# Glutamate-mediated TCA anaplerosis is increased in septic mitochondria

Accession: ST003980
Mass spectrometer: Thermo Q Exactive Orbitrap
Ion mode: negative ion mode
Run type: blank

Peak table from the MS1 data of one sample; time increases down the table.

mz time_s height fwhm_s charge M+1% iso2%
243.172 1587 2.9e5 17 - - -
302.222 1588 9.4e5 120 - - -
222.187 1588 2.4e5 7 - - -
241.182 1588 2.3e5 15 - - -
281.224 1589 3.4e6 9 1 17 -
240.198 1589 1.9e5 7 - - -
301.112 1590 2.9e5 6 - - -
251.097 1590 1.8e5 6 - - -
255.125 1590 1.6e5 6 - - -
240.060 1591 5.8e5 8 - - -
393.350 1591 1.7e5 9 - - -
296.188 1592 1.1e6 8 - - -
224.029 1592 8.1e5 8 - - -
141.015 1592 1.8e5 21 - - -
252.198 1592 2.3e5 16 - - -
283.105 1592 2.2e5 112 - - -
228.161 1593 2.5e6 8 1 13 -
310.203 1593 7.1e5 6 1 20 -
297.191 1593 1.8e5 9 - - -
222.151 1593 1.8e5 10 - - -
334.251 1594 9.0e5 7 1 21 -
195.140 1594 3.5e5 8 - - -
415.319 1594 3.1e5 12 1 33 -
194.119 1594 2.0e5 10 - - -
412.364 1594 1.9e5 60 - - -
224.166 1595 3.6e6 2 - - -
167.145 1595 3.0e5 6 - - -
316.214 1595 1.9e5 6 - - -
296.224 1595 1.6e5 7 - - -
239.130 1595 1.9e5 10 - - -
213.114 1596 1.6e5 7 - - -
342.266 1596 8.8e5 7 1 22 -
411.361 1596 7.2e5 70 - - -
334.225 1596 2.5e5 8 - - -
424.269 1598 1.7e5 7 - - -
243.161 1598 2.3e6 6 1 14 -
265.143 1598 6.2e5 6 1 17 -
254.141 1598 1.5e5 9 - - -
383.293 1599 2.7e5 8 - - -
300.209 1599 1.6e5 6 - - -
